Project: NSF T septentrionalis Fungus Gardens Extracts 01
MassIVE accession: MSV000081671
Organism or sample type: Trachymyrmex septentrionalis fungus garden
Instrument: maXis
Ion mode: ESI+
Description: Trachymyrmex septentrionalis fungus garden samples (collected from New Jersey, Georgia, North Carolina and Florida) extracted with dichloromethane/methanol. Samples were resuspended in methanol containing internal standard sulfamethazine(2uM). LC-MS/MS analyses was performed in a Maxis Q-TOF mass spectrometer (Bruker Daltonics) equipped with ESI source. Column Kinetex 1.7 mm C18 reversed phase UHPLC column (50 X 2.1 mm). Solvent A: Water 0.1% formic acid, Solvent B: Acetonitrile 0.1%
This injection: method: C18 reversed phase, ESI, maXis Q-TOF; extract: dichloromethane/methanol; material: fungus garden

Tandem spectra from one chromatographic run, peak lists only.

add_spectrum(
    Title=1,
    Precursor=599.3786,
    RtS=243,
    mzs=np.array([175.095, 177.113, 196.867, 199.095, 201.113, 205.120, 216.104, 221.135, 247.159, 309.196, 327.209, 371.236, 444.263, 466.948, 483.223, 497.035, 497.892, 509.291, 514.682, 522.824, 538.018, 591.506]),
    intensities=np.array([34, 100, 47, 52, 59, 48, 43, 61, 48, 45, 58, 42, 32, 50, 34, 35, 34, 36, 40, 40, 35, 56])
)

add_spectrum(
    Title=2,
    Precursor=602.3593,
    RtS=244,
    mzs=np.array([166.088, 177.112, 188.101, 210.123, 219.009, 219.121, 239.156, 277.895, 281.991, 285.038, 307.158, 354.192, 355.243, 360.193, 371.243, 397.249, 437.233, 481.001, 525.284, 555.878, 567.356, 595.317]),
    intensities=np.array([87, 63, 78, 72, 78, 49, 76, 55, 87, 72, 100, 58, 49, 58, 69, 60, 92, 58, 48, 48, 79, 51])
)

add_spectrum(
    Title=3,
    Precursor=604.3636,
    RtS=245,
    mzs=np.array([177.106, 178.119, 243.117, 261.023, 284.927, 314.995, 371.008, 384.022, 409.053, 427.271, 437.235, 459.275, 470.891, 497.207, 512.043, 567.290, 569.346, 570.194, 601.327, 601.819, 601.861, 602.324]),
    intensities=np.array([28, 34, 37, 36, 31, 32, 25, 25, 27, 23, 33, 36, 32, 25, 39, 23, 34, 25, 68, 44, 34, 100])
)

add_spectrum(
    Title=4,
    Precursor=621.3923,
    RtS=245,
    mzs=np.array([175.092, 177.112, 199.129, 219.119, 221.137, 232.131, 243.160, 283.167, 292.186, 309.191, 353.222, 374.993, 398.225, 432.970, 434.879, 444.784, 456.945, 493.350, 503.948, 557.659, 567.211, 613.327]),
    intensities=np.array([23, 61, 30, 67, 100, 26, 30, 24, 30, 21, 48, 20, 21, 23, 21, 25, 24, 21, 21, 22, 20, 22])
)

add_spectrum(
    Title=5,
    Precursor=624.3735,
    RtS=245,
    mzs=np.array([177.113, 188.102, 199.125, 221.146, 221.211, 237.217, 351.305, 353.214, 360.790, 370.441, 391.203, 400.815, 429.500, 433.482, 475.855, 523.910, 532.789, 535.899, 573.145, 578.273, 613.328, 622.028]),
    intensities=np.array([26, 15, 12, 19, 13, 10, 14, 12, 13, 11, 10, 12, 12, 11, 10, 14, 12, 16, 11, 11, 14, 100])
)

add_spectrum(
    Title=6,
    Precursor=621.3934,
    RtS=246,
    mzs=np.array([177.120, 199.125, 219.119, 221.141, 260.866, 262.121, 283.175, 287.143, 338.096, 347.175, 407.793, 435.225, 448.752, 480.553, 492.971, 514.772, 516.711, 516.956, 525.283, 551.299, 565.104, 568.289]),
    intensities=np.array([39, 42, 38, 100, 32, 30, 36, 42, 32, 40, 39, 29, 30, 33, 45, 37, 32, 37, 28, 37, 38, 40])
)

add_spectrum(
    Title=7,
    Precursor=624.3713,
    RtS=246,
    mzs=np.array([166.091, 177.108, 179.115, 188.107, 239.147, 265.160, 290.079, 297.982, 304.140, 320.973, 327.203, 360.988, 369.311, 437.229, 441.304, 478.055, 498.670, 541.285, 579.762, 588.793, 622.026]),
    intensities=np.array([19, 23, 9, 12, 18, 19, 12, 11, 9, 10, 15, 10, 10, 12, 13, 14, 12, 9, 13, 11, 100])
)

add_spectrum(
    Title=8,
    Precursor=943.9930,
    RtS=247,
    mzs=np.array([206.104, 225.070, 343.926, 427.229, 481.024, 508.980, 512.252, 531.833, 558.672, 591.974, 647.836, 648.681, 668.709, 671.877, 688.625, 692.167, 698.812, 732.193, 810.892, 834.832, 845.148, 943.989]),
    intensities=np.array([6, 10, 6, 6, 8, 9, 6, 8, 6, 9, 6, 7, 6, 7, 7, 6, 7, 7, 8, 8, 9, 100])
)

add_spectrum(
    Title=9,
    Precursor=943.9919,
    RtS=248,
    mzs=np.array([242.849, 253.101, 305.089, 311.195, 341.054, 445.792, 452.793, 548.918, 556.674, 603.001, 603.611, 630.822, 632.282, 632.753, 642.798, 643.673, 697.115, 721.027, 799.505, 806.933, 808.059, 943.999]),
    intensities=np.array([14, 16, 13, 17, 15, 13, 13, 14, 14, 14, 16, 14, 14, 13, 17, 14, 19, 18, 19, 19, 15, 100])
)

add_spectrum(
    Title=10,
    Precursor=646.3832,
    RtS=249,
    mzs=np.array([177.110, 188.103, 199.126, 225.055, 239.150, 244.122, 265.167, 271.035, 284.171, 294.994, 327.192, 386.811, 402.457, 443.947, 459.392, 466.050, 480.260, 485.935, 489.138, 507.056, 529.137, 543.251]),
    intensities=np.array([96, 65, 81, 100, 51, 54, 76, 54, 68, 60, 59, 72, 72, 86, 76, 54, 66, 92, 64, 74, 55, 86])
)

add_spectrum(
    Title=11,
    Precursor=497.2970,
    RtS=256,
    mzs=np.array([166.090, 216.123, 233.077, 310.836, 369.772, 393.212, 419.231, 469.261, 472.903, 480.472, 480.735, 482.266]),
    intensities=np.array([83, 78, 70, 54, 53, 56, 100, 51, 57, 56, 52, 57])
)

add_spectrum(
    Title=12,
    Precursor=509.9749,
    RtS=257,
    mzs=np.array([188.108, 210.115, 218.115, 371.228, 419.219, 424.712, 437.131, 451.494, 480.495]),
    intensities=np.array([61, 53, 57, 52, 51, 49, 61, 100, 58])
)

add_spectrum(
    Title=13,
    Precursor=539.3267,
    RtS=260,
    mzs=np.array([177.113, 199.127, 244.924, 265.103, 284.141, 287.147, 289.161, 337.104, 349.181, 375.192, 424.986, 442.484, 446.086, 463.263, 468.249, 496.590, 525.283, 534.272]),
    intensities=np.array([69, 58, 44, 50, 48, 72, 47, 47, 100, 64, 58, 56, 46, 54, 57, 59, 84, 46])
)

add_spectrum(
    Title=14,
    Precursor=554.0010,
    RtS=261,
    mzs=np.array([166.093, 177.088, 177.113, 199.124, 210.118, 221.141, 347.172, 353.912, 363.411, 375.205, 429.171, 474.779, 479.245, 481.254, 525.282]),
    intensities=np.array([97, 41, 72, 51, 76, 61, 92, 59, 61, 100, 46, 45, 52, 44, 71])
)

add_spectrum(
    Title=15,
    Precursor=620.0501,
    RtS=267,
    mzs=np.array([239.147, 243.165, 309.188, 324.065, 327.195, 338.714, 347.182, 350.175, 353.186, 359.175, 383.203, 411.935, 415.256, 430.154, 455.009, 458.316, 479.244, 536.983, 540.010, 556.293, 613.346, 617.014]),
    intensities=np.array([43, 64, 55, 54, 49, 48, 53, 50, 45, 43, 40, 53, 73, 48, 53, 48, 43, 39, 58, 42, 67, 100])
)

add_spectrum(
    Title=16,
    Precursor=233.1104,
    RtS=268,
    mzs=np.array([190.129, 233.110]),
    intensities=np.array([4, 100])
)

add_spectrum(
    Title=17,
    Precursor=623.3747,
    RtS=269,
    mzs=np.array([203.126, 248.124, 255.899, 270.921, 271.132, 283.151, 301.153, 328.954, 361.261, 388.439, 392.940, 418.245, 448.803, 463.062, 474.881, 484.140, 488.402, 503.545, 513.270, 548.906, 558.302, 600.269]),
    intensities=np.array([49, 55, 43, 53, 57, 100, 72, 55, 62, 58, 49, 47, 56, 44, 51, 63, 44, 56, 51, 61, 47, 66])
)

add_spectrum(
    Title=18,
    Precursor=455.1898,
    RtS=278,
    mzs=np.array([181.057, 189.042, 205.068, 217.154, 262.945, 273.929, 277.085, 287.076, 297.110, 302.896, 307.138, 317.884, 320.200, 324.214, 333.159, 336.072, 339.216, 342.887, 366.833, 425.222, 452.186, 455.187]),
    intensities=np.array([8, 8, 9, 5, 8, 5, 11, 5, 4, 8, 5, 6, 6, 8, 4, 8, 4, 5, 5, 7, 8, 100])
)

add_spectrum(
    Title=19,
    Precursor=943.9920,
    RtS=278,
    mzs=np.array([226.020, 292.905, 321.191, 353.069, 407.059, 419.209, 445.952, 447.340, 496.965, 547.345, 610.555, 648.904, 650.377, 667.016, 702.051, 733.848, 747.694, 766.888, 798.128, 886.835, 905.024, 943.991]),
    intensities=np.array([11, 7, 8, 7, 7, 11, 9, 13, 9, 9, 11, 9, 9, 8, 8, 7, 11, 9, 15, 8, 9, 100])
)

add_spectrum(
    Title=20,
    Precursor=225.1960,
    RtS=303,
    mzs=np.array([225.042, 225.198]),
    intensities=np.array([11, 100])
)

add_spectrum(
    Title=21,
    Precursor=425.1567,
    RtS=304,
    mzs=np.array([178.155, 205.009, 210.996, 217.002, 231.075, 239.046, 253.034, 285.175, 305.100, 321.177, 325.275, 339.073, 347.133, 348.146, 368.761, 375.105, 381.290, 421.116, 423.174, 425.154]),
    intensities=np.array([6, 10, 5, 23, 15, 18, 20, 5, 16, 9, 16, 5, 15, 15, 9, 14, 12, 11, 10, 100])
)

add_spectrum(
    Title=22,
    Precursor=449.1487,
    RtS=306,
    mzs=np.array([175.019, 207.091, 225.193, 239.050, 337.025, 338.032, 339.024, 355.040, 393.086, 394.095]),
    intensities=np.array([6, 3, 6, 3, 100, 7, 4, 9, 63, 10])
)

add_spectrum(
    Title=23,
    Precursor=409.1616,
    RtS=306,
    mzs=np.array([200.932, 206.084, 230.153, 245.081, 254.126, 269.071, 286.880, 294.855, 298.936, 302.963, 321.134, 345.067, 347.095, 349.050, 355.259, 356.104, 357.242, 365.108, 409.159]),
    intensities=np.array([11, 4, 10, 13, 7, 9, 7, 9, 10, 8, 8, 5, 6, 7, 8, 6, 8, 9, 100])
)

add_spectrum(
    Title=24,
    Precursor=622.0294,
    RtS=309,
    mzs=np.array([193.018, 221.131, 281.063, 283.122, 321.183, 340.976, 351.293, 370.008, 391.979, 394.016, 414.145, 428.965, 454.950, 475.994, 477.143, 492.175, 542.000, 552.999, 563.973, 585.981, 601.321, 622.027]),
    intensities=np.array([19, 13, 13, 13, 12, 13, 13, 13, 13, 12, 13, 12, 13, 14, 16, 12, 16, 15, 15, 12, 16, 100])
)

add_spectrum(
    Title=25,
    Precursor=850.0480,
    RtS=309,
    mzs=np.array([241.149, 251.125, 269.145, 299.264, 369.709, 373.180, 454.802, 457.117, 457.868, 501.157, 521.181, 535.302, 593.694, 594.055, 616.737, 624.694, 652.427, 808.000, 809.015, 815.306, 845.964, 847.480]),
    intensities=np.array([11, 14, 11, 14, 11, 13, 11, 15, 13, 10, 13, 11, 15, 13, 13, 15, 15, 100, 20, 12, 14, 11])
)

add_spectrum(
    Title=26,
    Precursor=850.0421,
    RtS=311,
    mzs=np.array([253.054, 289.098, 299.265, 310.115, 337.109, 385.125, 405.009, 427.158, 472.036, 479.133, 483.011, 526.247, 542.919, 574.972, 640.830, 658.348, 675.996, 701.185, 708.784, 784.420, 807.998, 808.993]),
    intensities=np.array([11, 11, 13, 13, 15, 16, 11, 18, 12, 10, 12, 11, 11, 11, 13, 15, 11, 13, 12, 11, 100, 17])
)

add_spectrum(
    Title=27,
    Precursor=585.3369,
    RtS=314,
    mzs=np.array([202.119, 203.109, 216.123, 233.066, 251.026, 298.201, 324.219, 326.227, 337.106, 370.806, 371.217, 372.215, 383.189, 397.227, 406.812, 416.231, 428.904, 438.116, 482.079, 539.350, 549.333, 585.336]),
    intensities=np.array([16, 15, 68, 31, 22, 21, 41, 21, 13, 14, 100, 47, 21, 16, 16, 19, 14, 15, 19, 15, 15, 15])
)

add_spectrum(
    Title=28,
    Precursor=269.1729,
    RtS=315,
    mzs=np.array([178.094, 210.223, 211.125, 215.994, 240.233, 241.230]),
    intensities=np.array([9, 12, 12, 11, 100, 4])
)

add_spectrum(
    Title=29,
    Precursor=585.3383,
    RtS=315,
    mzs=np.array([202.109, 203.106, 216.123, 217.122, 269.180, 297.186, 304.020, 315.156, 324.222, 331.185, 347.693, 351.242, 357.230, 365.143, 371.215, 372.213, 397.234, 421.487, 528.229, 538.349, 582.314, 585.333]),
    intensities=np.array([12, 9, 100, 8, 8, 8, 9, 9, 48, 14, 11, 8, 8, 9, 67, 8, 13, 12, 8, 12, 11, 23])
)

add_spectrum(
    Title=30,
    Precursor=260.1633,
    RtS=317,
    mzs=np.array([168.966, 182.191, 184.166, 188.823, 189.124, 198.921, 201.007, 201.164, 202.111, 209.043, 214.071, 222.125, 223.076, 228.905, 240.267, 241.154, 241.179, 242.133, 242.856, 255.040, 256.188, 258.171]),
    intensities=np.array([44, 35, 39, 50, 48, 36, 41, 56, 36, 57, 56, 35, 37, 45, 84, 35, 42, 100, 51, 37, 46, 45])
)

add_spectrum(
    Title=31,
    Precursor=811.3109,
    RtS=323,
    mzs=np.array([409.165, 410.165, 425.135, 426.139, 427.136]),
    intensities=np.array([19, 4, 100, 28, 17])
)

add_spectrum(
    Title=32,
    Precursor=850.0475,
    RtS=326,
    mzs=np.array([229.098, 299.069, 299.261, 300.264, 307.078, 322.061, 333.203, 350.252, 368.059, 409.160, 443.127, 534.558, 551.230, 576.132, 629.512, 711.401, 750.879, 762.222, 766.006, 808.010, 809.007, 809.055]),
    intensities=np.array([12, 14, 11, 19, 11, 14, 14, 12, 12, 11, 10, 12, 13, 14, 11, 15, 17, 13, 11, 100, 23, 14])
)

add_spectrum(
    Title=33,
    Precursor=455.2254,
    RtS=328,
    mzs=np.array([179.104, 191.138, 198.914, 202.106, 229.036, 239.067, 251.126, 272.974, 290.878, 295.156, 310.093, 310.858, 321.196, 323.078, 342.899, 348.863, 349.135, 352.186, 380.190, 453.220, 453.286, 455.223]),
    intensities=np.array([10, 11, 8, 11, 8, 6, 8, 8, 8, 7, 14, 10, 7, 8, 14, 5, 4, 10, 7, 8, 8, 100])
)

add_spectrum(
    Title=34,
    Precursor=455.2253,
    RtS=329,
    mzs=np.array([239.042, 243.005, 270.991, 278.826, 281.140, 288.901, 289.904, 296.904, 302.151, 303.190, 316.090, 323.107, 333.125, 334.897, 370.785, 376.824, 412.918, 437.006, 443.138, 453.203, 455.224]),
    intensities=np.array([6, 7, 6, 5, 7, 6, 6, 3, 7, 8, 6, 7, 7, 5, 5, 4, 4, 4, 3, 11, 100])
)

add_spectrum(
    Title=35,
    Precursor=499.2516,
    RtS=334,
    mzs=np.array([175.152, 191.150, 207.042, 231.046, 244.962, 252.030, 287.847, 289.090, 300.991, 305.982, 308.911, 318.014, 327.053, 333.102, 359.186, 381.192, 383.132, 396.043, 401.004, 430.793, 497.267, 499.253]),
    intensities=np.array([13, 10, 7, 8, 14, 8, 8, 13, 11, 9, 8, 8, 7, 8, 7, 7, 8, 10, 9, 9, 7, 100])
)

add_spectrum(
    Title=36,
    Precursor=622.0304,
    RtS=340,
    mzs=np.array([194.010, 218.096, 225.097, 278.976, 306.298, 316.894, 352.285, 369.311, 393.226, 417.118, 428.142, 441.069, 442.328, 475.420, 486.235, 487.029, 487.308, 536.988, 540.006, 619.308, 620.401, 622.030]),
    intensities=np.array([15, 11, 10, 9, 10, 9, 9, 12, 11, 12, 10, 9, 10, 12, 12, 10, 9, 11, 23, 11, 9, 100])
)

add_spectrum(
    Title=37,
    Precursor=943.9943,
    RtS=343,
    mzs=np.array([269.921, 300.290, 315.185, 330.131, 377.286, 405.464, 409.171, 410.172, 433.218, 469.940, 511.254, 532.977, 590.935, 603.527, 614.025, 642.476, 702.931, 719.923, 813.056, 860.024, 872.530, 943.985]),
    intensities=np.array([15, 21, 14, 16, 14, 16, 33, 27, 14, 18, 28, 14, 16, 14, 16, 15, 15, 13, 21, 15, 17, 100])
)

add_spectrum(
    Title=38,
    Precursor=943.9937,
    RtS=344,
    mzs=np.array([253.053, 375.153, 385.271, 403.074, 408.251, 409.170, 458.912, 466.878, 521.068, 536.515, 557.331, 560.439, 575.214, 596.778, 638.637, 645.951, 649.016, 651.238, 666.166, 707.163, 752.106, 943.990]),
    intensities=np.array([13, 14, 12, 16, 13, 100, 12, 13, 12, 14, 18, 19, 12, 12, 12, 13, 15, 14, 13, 14, 15, 55])
)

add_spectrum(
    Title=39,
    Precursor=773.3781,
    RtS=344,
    mzs=np.array([175.012, 275.069, 331.131, 332.130, 376.122, 378.091, 387.199, 388.105, 388.192, 394.062, 409.174, 411.178, 434.320, 501.969, 528.823, 531.283, 535.455, 550.003, 589.285, 665.064, 678.992, 771.417]),
    intensities=np.array([9, 20, 100, 7, 5, 5, 39, 7, 12, 6, 12, 7, 7, 5, 6, 6, 5, 5, 6, 8, 6, 6])
)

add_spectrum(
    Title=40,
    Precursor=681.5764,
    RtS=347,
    mzs=np.array([206.084, 207.042, 225.243, 293.209, 295.213, 310.957, 348.333, 349.285, 350.282, 355.047, 367.291, 368.275, 378.310, 385.301, 386.321, 387.303, 389.074, 403.327, 404.312, 409.173, 409.289, 681.576]),
    intensities=np.array([11, 12, 10, 68, 13, 10, 12, 19, 32, 10, 19, 13, 13, 50, 17, 11, 10, 16, 12, 100, 11, 27])
)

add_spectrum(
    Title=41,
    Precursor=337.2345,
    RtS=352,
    mzs=np.array([180.934, 220.992, 223.109, 240.231, 256.263, 257.267, 272.947, 292.084, 320.987, 335.219, 337.236]),
    intensities=np.array([11, 11, 6, 14, 21, 9, 9, 7, 8, 8, 100])
)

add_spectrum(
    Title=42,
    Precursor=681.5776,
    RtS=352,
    mzs=np.array([208.217, 235.197, 242.097, 303.138, 339.307, 348.324, 350.284, 367.294, 368.297, 385.305, 386.307, 403.309, 404.323, 411.362, 433.216, 437.198, 469.932, 516.299, 519.168, 534.979, 645.566, 647.006]),
    intensities=np.array([15, 13, 14, 20, 24, 16, 16, 15, 22, 100, 25, 35, 14, 14, 13, 52, 16, 16, 21, 13, 15, 15])
)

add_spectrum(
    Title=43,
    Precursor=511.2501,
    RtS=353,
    mzs=np.array([186.102, 191.146, 224.150, 227.097, 237.116, 239.108, 266.986, 269.067, 275.086, 315.044, 318.829, 321.176, 330.973, 355.211, 366.920, 384.007, 389.075, 391.161, 401.932, 431.302, 496.374, 511.251]),
    intensities=np.array([7, 9, 9, 9, 13, 7, 8, 7, 8, 6, 6, 6, 12, 8, 9, 8, 6, 6, 9, 6, 11, 100])
)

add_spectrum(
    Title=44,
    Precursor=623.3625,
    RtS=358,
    mzs=np.array([237.226, 262.106, 295.104, 299.262, 300.263, 324.095, 338.168, 351.298, 352.289, 358.190, 378.785, 409.148, 449.184, 457.040, 464.345, 477.997, 483.592, 484.275, 524.363, 540.004, 569.303, 605.027]),
    intensities=np.array([45, 38, 54, 58, 100, 44, 52, 61, 65, 39, 42, 51, 51, 51, 41, 58, 55, 40, 39, 71, 40, 39])
)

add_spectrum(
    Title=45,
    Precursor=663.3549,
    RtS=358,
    mzs=np.array([167.995, 274.121, 288.952, 299.251, 299.320, 300.261, 306.140, 330.007, 360.869, 363.229, 373.234, 483.255, 485.927, 492.982, 512.707, 538.988, 563.485, 600.993, 602.307, 660.897, 661.260, 663.352]),
    intensities=np.array([6, 5, 7, 4, 5, 4, 7, 5, 5, 4, 5, 6, 4, 4, 4, 5, 4, 4, 5, 4, 4, 100])
)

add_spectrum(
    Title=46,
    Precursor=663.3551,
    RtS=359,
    mzs=np.array([209.119, 262.139, 300.915, 340.945, 351.251, 360.844, 411.896, 425.262, 426.827, 437.024, 455.318, 457.080, 462.782, 484.258, 491.010, 495.204, 506.775, 543.270, 545.758, 554.800, 569.299, 663.349]),
    intensities=np.array([13, 8, 5, 9, 6, 6, 6, 5, 5, 5, 6, 5, 5, 8, 7, 5, 6, 11, 5, 4, 4, 100])
)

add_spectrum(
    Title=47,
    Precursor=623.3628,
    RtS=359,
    mzs=np.array([237.221, 265.010, 266.284, 283.261, 290.097, 299.259, 306.180, 306.282, 321.048, 327.250, 327.997, 333.283, 352.297, 353.205, 371.330, 423.043, 431.880, 475.058, 540.004, 561.035, 603.994, 607.302]),
    intensities=np.array([66, 71, 53, 60, 58, 96, 53, 74, 75, 53, 72, 72, 56, 94, 59, 93, 58, 51, 100, 55, 56, 52])
)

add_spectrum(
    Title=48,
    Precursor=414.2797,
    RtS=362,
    mzs=np.array([195.021, 199.110, 209.097, 209.129, 219.013, 219.049, 219.085, 220.096, 229.961, 237.129, 238.142, 273.171, 276.113, 283.278, 312.117, 315.173, 316.167, 322.824, 346.064, 359.254, 373.215, 412.184]),
    intensities=np.array([6, 4, 4, 4, 4, 4, 6, 5, 4, 100, 5, 4, 4, 4, 5, 57, 4, 4, 4, 8, 4, 5])
)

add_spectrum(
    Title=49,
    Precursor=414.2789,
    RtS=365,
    mzs=np.array([189.089, 194.113, 201.078, 209.133, 220.947, 222.100, 231.935, 237.126, 238.132, 251.074, 268.137, 269.130, 287.111, 295.220, 312.282, 315.172, 315.975, 316.193, 356.950, 359.233, 379.167, 387.193]),
    intensities=np.array([5, 4, 6, 20, 6, 5, 5, 100, 33, 4, 4, 5, 4, 4, 4, 44, 5, 6, 4, 4, 6, 5])
)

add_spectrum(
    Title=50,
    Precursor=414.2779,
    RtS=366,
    mzs=np.array([178.895, 179.092, 191.140, 194.069, 209.139, 234.085, 237.125, 237.167, 238.135, 252.889, 315.171, 316.180, 323.892, 331.220, 335.182, 351.276, 359.023, 362.179, 369.071, 370.184, 384.003, 397.223]),
    intensities=np.array([5, 5, 10, 6, 5, 10, 100, 7, 13, 7, 30, 10, 5, 5, 6, 5, 6, 4, 7, 5, 4, 5])
)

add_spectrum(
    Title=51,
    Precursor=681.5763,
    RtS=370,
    mzs=np.array([234.961, 235.205, 271.094, 279.264, 322.294, 339.305, 340.306, 348.334, 349.290, 367.303, 368.280, 379.149, 385.305, 386.308, 403.313, 404.322, 411.367, 571.801, 645.556, 664.555, 665.560, 681.575]),
    intensities=np.array([7, 9, 7, 10, 8, 8, 8, 9, 45, 14, 11, 7, 100, 33, 37, 14, 8, 8, 10, 11, 7, 37])
)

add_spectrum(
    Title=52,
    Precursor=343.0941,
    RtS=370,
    mzs=np.array([185.134, 200.042, 205.003, 233.998, 235.000, 243.051, 245.093, 245.983, 261.015, 261.060, 262.010, 262.040, 263.009, 271.065, 275.146, 283.089, 285.997, 289.218, 298.975, 309.182, 323.200, 341.130]),
    intensities=np.array([5, 4, 4, 7, 6, 4, 5, 4, 100, 11, 13, 4, 7, 5, 4, 4, 4, 6, 7, 4, 5, 4])
)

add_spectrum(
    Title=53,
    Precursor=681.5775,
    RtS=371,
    mzs=np.array([235.202, 299.208, 312.905, 331.280, 337.100, 339.295, 348.322, 349.279, 350.264, 367.295, 368.282, 369.282, 385.305, 386.309, 403.318, 404.317, 405.317, 411.366, 492.206, 646.583, 663.573, 681.573]),
    intensities=np.array([9, 8, 7, 7, 7, 14, 17, 8, 15, 29, 20, 10, 100, 42, 47, 10, 12, 13, 7, 7, 8, 55])
)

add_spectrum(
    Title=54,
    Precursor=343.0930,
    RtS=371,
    mzs=np.array([165.979, 200.042, 221.148, 228.033, 230.130, 233.019, 233.069, 234.007, 243.985, 244.070, 245.990, 261.013, 261.074, 262.023, 263.015, 266.976, 272.206, 303.070, 317.140, 325.365, 341.136, 341.221]),
    intensities=np.array([15, 6, 6, 16, 10, 18, 11, 7, 10, 12, 8, 100, 9, 20, 17, 11, 6, 8, 8, 6, 11, 7])
)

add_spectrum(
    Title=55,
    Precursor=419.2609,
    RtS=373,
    mzs=np.array([211.127, 215.116, 231.080, 245.139, 246.145, 252.801, 321.207, 329.130, 335.159, 337.013, 340.826, 341.873, 349.090, 353.010, 370.265, 373.098, 382.122, 389.255, 401.178, 401.267, 404.984, 419.261]),
    intensities=np.array([8, 8, 10, 7, 10, 10, 13, 11, 11, 8, 6, 6, 8, 6, 11, 12, 9, 9, 9, 8, 7, 100])
)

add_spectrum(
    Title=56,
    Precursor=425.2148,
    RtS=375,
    mzs=np.array([249.081, 252.922, 253.062, 263.174, 265.143, 266.111, 291.954, 310.930, 322.251, 329.191, 341.245, 343.188, 361.173, 377.265, 386.438, 387.907, 410.834, 414.824, 422.331, 425.210]),
    intensities=np.array([14, 13, 7, 16, 12, 6, 10, 11, 11, 12, 13, 10, 7, 7, 11, 6, 17, 14, 9, 100])
)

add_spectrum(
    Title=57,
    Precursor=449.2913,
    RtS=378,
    mzs=np.array([171.072, 177.052, 199.124, 225.106, 238.109, 242.127, 243.139, 255.217, 268.102, 285.138, 299.104, 304.167, 306.168, 311.955, 324.206, 325.206, 333.202, 350.189, 351.191, 353.250, 359.154, 367.213]),
    intensities=np.array([8, 8, 29, 19, 8, 31, 7, 8, 36, 9, 7, 22, 7, 7, 98, 9, 7, 100, 32, 8, 10, 18])
)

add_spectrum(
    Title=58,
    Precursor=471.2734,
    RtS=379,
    mzs=np.array([189.158, 205.081, 219.082, 227.180, 240.241, 243.029, 290.088, 304.155, 324.210, 327.215, 331.133, 346.197, 355.214, 368.227, 368.990, 372.163, 373.170, 377.136, 398.180, 405.003, 451.083, 471.275]),
    intensities=np.array([13, 16, 9, 11, 13, 9, 9, 13, 17, 16, 31, 14, 10, 9, 9, 11, 9, 10, 9, 10, 9, 100])
)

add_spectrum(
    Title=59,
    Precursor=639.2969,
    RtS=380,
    mzs=np.array([175.014, 237.230, 254.881, 283.107, 333.201, 340.019, 347.177, 349.139, 351.311, 365.073, 369.179, 369.315, 408.075, 412.379, 422.254, 431.074, 468.414, 553.273, 566.191, 604.783, 613.387, 639.299]),
    intensities=np.array([5, 6, 6, 6, 5, 6, 6, 7, 8, 6, 6, 8, 8, 6, 7, 10, 6, 6, 6, 6, 6, 100])
)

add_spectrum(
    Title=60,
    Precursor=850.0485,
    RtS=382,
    mzs=np.array([217.058, 234.983, 274.084, 300.257, 308.025, 339.161, 465.184, 485.228, 491.000, 513.960, 603.037, 605.385, 610.928, 642.445, 650.340, 651.338, 664.397, 676.011, 680.826, 745.824, 768.975, 808.000]),
    intensities=np.array([10, 12, 16, 9, 10, 9, 10, 10, 12, 12, 9, 11, 11, 9, 10, 9, 14, 12, 15, 11, 10, 100])
)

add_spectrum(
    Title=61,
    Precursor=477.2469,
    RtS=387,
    mzs=np.array([189.054, 223.089, 287.069, 311.199, 320.263, 324.086, 324.141, 325.016, 331.191, 343.256, 349.107, 359.193, 361.209, 366.140, 397.182, 411.001, 415.084, 427.254, 441.086, 460.253, 475.285, 477.246]),
    intensities=np.array([6, 5, 7, 5, 5, 7, 5, 5, 5, 8, 5, 5, 5, 5, 40, 6, 6, 6, 5, 7, 6, 100])
)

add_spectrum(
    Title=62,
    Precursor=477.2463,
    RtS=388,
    mzs=np.array([177.138, 204.907, 243.844, 253.089, 274.986, 293.180, 304.234, 311.219, 350.983, 380.070, 397.178, 398.185, 403.248, 404.002, 415.156, 419.162, 449.973, 475.518, 477.245]),
    intensities=np.array([2, 3, 2, 5, 4, 4, 3, 3, 4, 3, 22, 4, 4, 2, 2, 3, 2, 4, 100])
)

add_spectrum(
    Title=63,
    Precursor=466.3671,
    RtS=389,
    mzs=np.array([175.013, 191.143, 192.148, 207.120, 265.038, 290.915, 296.297, 305.201, 307.139, 311.199, 330.962, 349.100, 367.263, 368.262, 376.190, 385.197, 407.229, 408.069, 412.209, 419.079, 424.217, 430.100]),
    intensities=np.array([10, 6, 8, 8, 6, 9, 5, 7, 7, 5, 5, 10, 100, 34, 9, 9, 6, 9, 4, 4, 5, 7])
)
